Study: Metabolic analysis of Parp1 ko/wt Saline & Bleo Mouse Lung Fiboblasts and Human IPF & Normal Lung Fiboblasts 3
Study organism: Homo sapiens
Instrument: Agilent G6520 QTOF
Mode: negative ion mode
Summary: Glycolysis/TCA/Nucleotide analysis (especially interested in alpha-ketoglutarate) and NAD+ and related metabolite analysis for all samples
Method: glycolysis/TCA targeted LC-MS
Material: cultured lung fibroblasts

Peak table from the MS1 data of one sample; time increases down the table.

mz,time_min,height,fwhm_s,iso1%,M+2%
196.902,32.55,6.4e2,28,-,-
136.997,32.55,5.7e2,5,-,-
1177.238,32.55,5.7e2,67,-,-
960.975,32.55,5.4e2,19,-,-
192.069,32.56,5.3e2,11,-,-
201.034,32.56,4.8e2,12,-,-
113.022,32.58,6.8e2,10,-,-
211.062,32.58,6.7e2,20,-,-
181.007,32.58,6.7e2,11,-,-
249.973,32.58,6.6e2,16,-,-
387.017,32.58,5.5e2,9,-,-
116.071,32.58,4.9e2,13,-,-
165.041,32.60,6.3e2,10,-,-
197.805,32.60,5.1e2,15,-,-
330.918,32.61,7.0e2,17,-,-
277.050,32.61,5.9e2,5,-,-
239.060,32.61,5.9e2,20,-,-
959.241,32.61,5.0e2,12,-,-
199.170,32.63,8.4e2,22,-,-
242.174,32.63,6.6e2,19,-,-
271.084,32.65,8.7e2,31,-,-
195.905,32.65,7.3e2,47,-,-
262.059,32.66,6.9e2,13,-,-
994.018,32.66,5.8e2,17,-,-
999.023,32.68,7.4e2,7,-,-
293.179,32.68,6.7e2,13,-,-
329.090,32.68,5.0e2,26,-,-
176.990,32.70,8.0e2,10,-,-
225.079,32.70,7.2e2,23,-,-
347.085,32.70,5.9e2,10,-,-
608.603,32.70,5.1e2,25,-,-
181.002,32.70,5.0e2,10,-,-
299.001,32.71,9.2e2,6,-,-
138.017,32.71,6.1e2,25,-,-
173.957,32.71,6.0e2,62,-,-
250.038,32.73,7.3e2,30,-,-
269.244,32.73,6.4e2,11,-,-
1005.010,32.73,5.9e2,27,-,-
152.930,32.73,5.8e2,13,-,-
158.081,32.73,4.9e2,12,-,-
165.036,32.75,6.5e2,10,-,-
867.997,32.75,5.3e2,6,-,-
174.955,32.76,5.3e2,13,-,-
249.976,32.76,4.8e2,6,-,-
258.917,32.78,8.5e2,9,-,-
176.986,32.80,8.6e2,6,-,-
339.028,32.80,6.8e2,8,-,-
724.102,32.80,5.3e2,8,-,-
271.159,32.80,5.0e2,9,-,-
603.958,32.81,9.0e2,44,-,-
293.177,32.81,7.4e2,52,-,-
1010.018,32.81,6.7e2,40,-,-
305.018,32.83,9.7e2,20,-,-
177.041,32.83,9.5e2,19,-,-
151.053,32.83,9.3e2,30,-,-
242.215,32.83,5.1e2,19,-,-
316.060,32.85,9.4e2,24,-,-
286.101,32.85,7.0e2,17,-,-
209.069,32.86,7.9e2,21,-,-
345.090,32.88,9.1e2,8,-,-
197.806,32.88,5.2e2,18,-,-
258.921,32.90,1.1e3,26,-,-
239.056,32.90,5.7e2,6,-,-
608.603,32.91,5.1e2,13,-,-
130.088,32.91,5.0e2,12,-,-
174.991,32.93,8.9e2,30,-,-
417.072,32.93,7.5e2,14,-,-
347.012,32.93,6.3e2,17,-,-
725.523,32.93,4.8e2,19,-,-
197.061,32.94,5.0e2,18,-,-
242.175,32.96,6.9e2,6,-,-
92.928,32.96,6.9e2,81,-,-
269.247,32.96,6.1e2,14,-,-
757.979,32.98,6.6e2,25,-,-
608.101,32.98,6.6e2,41,-,-
330.921,32.98,6.4e2,23,-,-
469.947,32.99,7.7e2,9,-,-
195.032,32.99,6.6e2,7,-,-
265.145,32.99,6.4e2,19,-,-
984.992,32.99,5.3e2,8,-,-
271.085,33.01,1.0e3,13,-,-
423.088,33.01,8.1e2,29,-,-
262.063,33.01,8.0e2,19,-,-
269.242,33.01,6.5e2,7,-,-
305.017,33.03,1.0e3,20,-,-
176.990,33.03,9.6e2,23,-,-
196.907,33.03,5.1e2,16,-,-
129.091,33.04,1.0e3,54,-,-
258.921,33.06,9.0e2,12,-,-
603.960,33.06,7.5e2,10,-,-
305.245,33.08,6.3e2,18,-,-
313.076,33.08,5.7e2,10,-,-
286.103,33.09,7.9e2,17,-,-
250.040,33.11,9.4e2,11,-,-
211.062,33.11,6.9e2,32,-,-
192.955,33.11,6.1e2,18,-,-
316.065,33.13,9.2e2,17,-,-
242.173,33.16,5.4e2,9,-,-
174.989,33.18,9.6e2,29,-,-
989.013,33.18,4.8e2,8,-,-
